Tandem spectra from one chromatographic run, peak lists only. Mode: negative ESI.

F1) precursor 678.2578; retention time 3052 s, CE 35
602.3278 57
634.3696 11
646.2556 100

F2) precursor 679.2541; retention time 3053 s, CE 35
603.5599 7
604.3806 41
605.3709 31
648.1988 100
649.2994 64

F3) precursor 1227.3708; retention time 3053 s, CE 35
460.3690 100
545.2452 37
595.4057 21
619.1646 7
643.4357 13
732.1951 31
849.8064 53
955.1689 24
1047.3009 21
1051.4812 57
1164.5284 19
1166.2446 44
1183.0161 35
1183.6318 62
1184.5763 15
1195.4139 27
1208.4506 17

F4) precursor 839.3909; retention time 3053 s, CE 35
691.4545 14
709.4255 11
750.1605 6
751.3333 100
794.3913 5
795.3584 23

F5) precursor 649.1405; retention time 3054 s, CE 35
437.6550 5
450.3128 7
471.2546 4
472.3613 23
473.4421 26
482.4726 6
544.4411 5
573.2623 42
586.3915 12
588.3371 12
589.2520 6
602.3415 14
603.6960 8
604.3547 53
605.3040 27
616.2285 9
617.2727 100
619.8694 10
620.4709 51
621.2679 6
629.8536 5
630.4688 50
631.3788 27

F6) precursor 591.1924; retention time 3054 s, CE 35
259.2218 22
267.3299 17
269.0474 94
270.0371 37
272.9862 17
291.2101 33
299.2429 9
329.2213 10
343.1438 11
385.8235 10
414.1403 48
415.2428 25
427.2142 32
429.4832 23
433.1957 9
445.4053 42
467.2919 35
471.3781 14
498.5663 23
513.6583 12
528.0048 17
529.4303 24
530.2648 59
535.1867 21
545.3507 10
547.3042 36
548.2380 100
549.4247 74
550.3316 16
554.7448 31
555.5312 32
559.2184 18
563.4351 42
572.5790 21
573.4643 38
576.5713 15

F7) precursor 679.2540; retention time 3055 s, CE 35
603.3618 4
604.3752 42
605.3791 16
648.2734 100
649.2759 34

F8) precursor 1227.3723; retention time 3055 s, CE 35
679.0625 10
745.5549 63
872.2104 55
915.2876 42
1025.0223 100
1033.6211 27
1092.8965 56
1166.7393 40
1182.2524 31
1183.6907 9
1191.5170 12
1197.5796 35
1208.5771 74
1209.6096 17

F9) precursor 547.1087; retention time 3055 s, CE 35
154.9367 15
155.9450 5
161.1846 6
199.1323 100
199.8897 13
203.0073 15
213.0162 15
241.1329 66
241.9963 22
253.1220 11
254.1504 24
263.0194 16
283.2218 6
296.1537 4
305.3503 5
306.1382 5
307.2850 7
325.2475 45
326.2070 7
358.2414 5
385.2625 39
386.2162 14
427.2921 5
445.1068 4
459.3788 6
460.3944 8
469.2269 10
484.3742 7
487.2408 26
488.3293 7
501.4606 7
504.1507 4
511.4255 10
512.4972 6
517.5734 5
529.5102 40

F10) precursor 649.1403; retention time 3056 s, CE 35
411.3266 5
455.3421 9
471.2010 15
472.3647 100
473.4042 57
486.3353 4
495.0643 6
545.1412 4
571.3087 5
573.2364 19
586.2894 6
588.3214 15
589.3995 17
602.4132 13
603.2139 5
604.3541 50
605.5244 29
607.1254 7
613.2336 5
616.2665 16
617.2278 32
620.3669 56
621.4941 15
630.3447 61
631.3406 65

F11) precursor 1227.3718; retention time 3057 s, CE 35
421.1650 30
551.4724 79
593.8206 39
673.4395 13
813.1407 43
881.2939 32
887.6665 75
956.6670 99
1046.8341 45
1065.3175 23
1095.7410 62
1178.5822 81
1183.5980 82
1191.2537 54
1208.9734 100

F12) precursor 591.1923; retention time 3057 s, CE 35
253.2869 20
284.8685 33
291.2053 17
293.1525 10
299.2325 35
309.1035 10
325.0458 40
396.3055 18
415.3287 19
425.1689 12
427.2115 20
429.3262 11
433.4412 8
436.9689 17
445.0652 13
446.3646 29
447.2661 18
499.4105 13
513.2639 26
519.4534 22
529.5461 21
530.6231 13
531.5708 30
535.4120 10
545.5682 16
546.4708 14
547.4183 29
548.5556 56
556.4579 24
561.1116 25
562.0540 28
563.2184 35
564.1126 8
573.3628 100
574.3611 59
575.5353 18

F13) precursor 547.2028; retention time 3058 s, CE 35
155.0879 11
180.9706 5
199.1268 96
203.0969 5
213.2312 6
221.2020 4
241.1048 99
253.1529 44
263.0374 17
282.9951 5
295.2192 7
299.0852 53
307.1679 7
325.2692 52
385.2166 31
403.1425 9
427.2736 15
469.2896 5
487.2679 21
502.5386 4
503.1739 100
511.2982 7
529.2977 13

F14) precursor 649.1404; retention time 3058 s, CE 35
438.3620 4
471.5125 28
472.4015 80
473.4333 59
482.2891 8
544.4039 5
573.3737 43
576.4735 5
577.5372 4
586.6988 14
587.5907 7
588.6605 10
589.4672 9
602.3962 19
604.2835 62
605.3030 20
606.1812 9
607.1696 8
612.6696 6
616.5635 11
617.2742 89
619.2612 6
620.3351 75
621.5806 4
630.3209 100
631.4537 50

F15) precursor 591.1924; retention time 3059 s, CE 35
199.0844 9
269.0494 12
276.0436 10
284.2606 11
285.1787 42
291.2238 29
299.1884 100
317.3868 17
341.2150 23
415.4427 43
429.2116 18
433.4643 17
442.3273 9
445.3425 15
447.1837 22
453.3123 12
458.4843 8
473.3779 7
499.4885 59
500.3311 10
505.3143 9
517.2630 18
522.3398 14
523.4937 9
545.3058 55
547.5437 14
548.6384 42
554.4661 11
555.4619 16
556.8985 13
561.0604 11
562.3607 11
572.0648 19
573.3315 92
574.2191 18
576.4000 42

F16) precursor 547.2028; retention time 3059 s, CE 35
155.1939 8
169.0114 4
199.0360 96
203.0969 16
213.1787 8
241.1343 70
253.0538 86
263.0552 21
283.2172 8
295.0935 12
299.1655 55
307.1511 13
325.1479 57
385.1448 41
427.2828 8
444.8915 5
469.2936 9
487.2374 23
503.2302 100
511.1893 9
529.1614 16

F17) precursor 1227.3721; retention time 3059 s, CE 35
546.8409 9
603.4889 16
647.4204 10
678.7305 5
679.3411 100
680.3314 5
1064.3536 5
1195.3860 6
1209.3579 9

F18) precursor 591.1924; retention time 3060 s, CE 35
197.0818 8
253.2997 5
284.9964 4
291.1838 14
299.0244 53
300.1618 5
317.3458 12
328.2811 5
367.2400 11
395.2838 4
403.4477 13
407.3854 7
414.2458 6
415.3909 25
416.4386 18
433.1089 10
439.2179 7
441.4637 13
445.4106 27
446.2822 20
499.1437 8
506.4012 9
511.4382 7
531.3592 18
544.0351 7
545.2066 15
547.2574 56
547.9196 4
549.0972 9
555.4538 7
562.1024 10
563.4678 17
573.3881 100
574.3038 29

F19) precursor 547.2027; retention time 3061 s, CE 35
155.1580 12
181.0862 7
199.2007 32
203.0722 4
213.2640 10
241.1738 57
253.0942 71
263.1028 10
283.0283 6
295.0791 9
299.2261 67
307.3304 5
325.2256 22
385.2633 21
427.2696 9
469.2795 9
487.2454 8
503.0981 100
529.1829 10

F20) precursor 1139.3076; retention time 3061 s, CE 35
563.2357 25
591.6687 30
593.1036 6
645.3940 100
719.4117 31
917.6239 64
945.6344 31
959.1383 32
963.7086 30
977.3215 39
995.4630 23
1037.1812 11
1079.0288 28
1107.6133 29
1111.5571 36

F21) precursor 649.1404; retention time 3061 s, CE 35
455.4566 11
461.2139 14
470.4214 4
472.3256 13
473.4509 99
474.4929 21
487.4424 5
505.1616 11
510.2817 5
517.3708 4
524.0277 6
547.4944 7
571.5291 4
573.3930 40
577.2734 5
590.4373 5
605.3647 24
613.2600 21
617.3050 100
618.4472 12
621.2844 8
631.3902 68
632.3596 10

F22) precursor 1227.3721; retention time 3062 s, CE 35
394.8182 6
395.4703 8
503.3102 4
533.2970 13
547.3139 7
552.4219 4
563.5230 5
575.6518 5
603.3785 24
647.4091 74
679.3978 97
717.2538 4
793.3434 16
861.4043 5
954.5284 11
1003.7318 7
1011.3728 18
1017.5325 7
1039.3628 20
1065.6996 6
1096.3132 6
1123.6388 16
1139.5181 8
1183.6648 9
1184.7579 9
1195.5397 20
1196.5996 7
1201.1165 38
1209.5776 100
1210.5930 17

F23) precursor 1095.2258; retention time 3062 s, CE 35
418.3773 28
445.4485 10
492.6541 5
503.7244 20
505.4112 12
507.5637 11
522.7720 15
531.1398 30
549.3966 5
564.5414 11
578.4784 5
601.2699 6
660.3272 32
741.7089 9
747.4608 6
755.0829 8
783.5623 22
810.7965 15
843.2631 11
874.5087 7
877.6453 13
900.4431 5
901.3961 5
903.6730 11
920.6116 34
921.4133 100
964.4794 16
1009.4109 11
1011.2361 17
1021.9448 5
1024.5536 23
1053.3506 34
1078.3634 44

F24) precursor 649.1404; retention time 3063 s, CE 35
455.4005 6
471.5074 9
472.4319 12
473.4386 100
474.3574 22
487.4613 11
505.4529 6
530.9511 5
573.4521 14
587.3142 16
588.1499 5
590.1447 8
605.3807 18
606.4370 6
607.3777 5
614.2494 4
617.2744 78
618.3690 9
621.4651 17
631.4481 67
632.4121 5

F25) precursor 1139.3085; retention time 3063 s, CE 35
519.0046 39
581.6505 34
665.6796 61
813.4645 16
818.7219 100
962.3191 61
977.0010 48
989.6949 25
1013.4321 61
1050.5811 43
1077.8394 55
1095.4299 89
1106.5887 34
1120.8240 34

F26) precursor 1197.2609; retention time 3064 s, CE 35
532.3689 27
560.5192 21
588.4736 16
606.3995 15
648.5967 21
659.3846 16
897.5806 23
1011.4961 45
1020.6084 13
1047.6947 9
1077.2056 36
1110.5654 24
1142.3564 16
1152.4719 18
1153.4733 75
1169.4070 43
1178.6442 100
1179.9927 13

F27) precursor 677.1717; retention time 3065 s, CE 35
633.2516 100

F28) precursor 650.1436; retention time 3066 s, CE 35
375.3021 4
423.3438 5
456.0223 16
465.2894 7
472.4913 18
473.3909 92
474.4669 15
487.4741 10
489.5004 5
492.1486 6
505.4589 4
531.6788 7
573.4260 13
574.3819 5
583.3479 6
587.0834 9
588.3050 7
589.3738 11
605.4083 17
606.2045 11
608.5923 5
614.3202 7
617.4483 100
618.4002 17
621.3114 5
631.3525 42
632.3292 39

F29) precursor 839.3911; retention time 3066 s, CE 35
691.3256 12
709.2930 8
750.7061 18
751.3800 100
794.4030 6
795.2425 18

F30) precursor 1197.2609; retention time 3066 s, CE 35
485.2640 28
546.5037 51
604.6316 15
639.3516 11
646.3772 12
776.1841 20
790.5457 100
926.6095 80
927.6211 19
964.7607 19
1002.5674 61
1041.5745 33
1064.3575 13
1106.3132 14
1118.4689 29
1136.2961 49
1152.2078 45
1153.3063 31
1166.6687 11
1178.3770 40
1179.4446 51

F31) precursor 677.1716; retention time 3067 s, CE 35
633.2446 100

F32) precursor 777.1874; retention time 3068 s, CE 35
733.2114 100

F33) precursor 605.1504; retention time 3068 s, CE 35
269.0658 100
311.1729 4
443.1647 6
473.2501 35
545.2481 32
563.2054 64

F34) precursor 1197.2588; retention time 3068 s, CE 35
399.2040 67
444.1258 26
493.2040 24
563.5024 7
632.4203 47
664.3325 26
695.7438 16
717.1204 39
728.3208 26
797.4630 44
928.4084 9
994.1302 54
1033.4619 62
1095.7417 47
1110.1675 41
1145.6573 5
1152.3973 100
1153.5288 100
1161.3651 53
1164.4862 15
1165.7456 45
1178.7644 49
1179.4987 50

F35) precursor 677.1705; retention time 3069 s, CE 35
633.2739 100

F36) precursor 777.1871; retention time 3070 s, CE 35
733.2495 100

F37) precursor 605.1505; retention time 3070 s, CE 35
269.0677 100
311.1221 5
443.2470 5
473.2363 32
545.2188 32
563.2249 65

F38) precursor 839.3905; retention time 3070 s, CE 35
691.3344 14
709.4289 9
750.7425 25
751.3659 100
794.6558 4
795.2599 19
807.4503 4

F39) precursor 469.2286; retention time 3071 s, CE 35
423.2832 100
425.3256 5

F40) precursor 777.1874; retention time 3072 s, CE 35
733.2243 100

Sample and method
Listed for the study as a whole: Petroselinum crispum, blank sample
Mass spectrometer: LTQ-FT (Thermo Fisher Scientific)
Sample: treatment: cultivation shelf grown, 15N labeled; organism: Petroselinum crispum; cultivar: Paramount
Dataset: LC-MS analysis of parsley
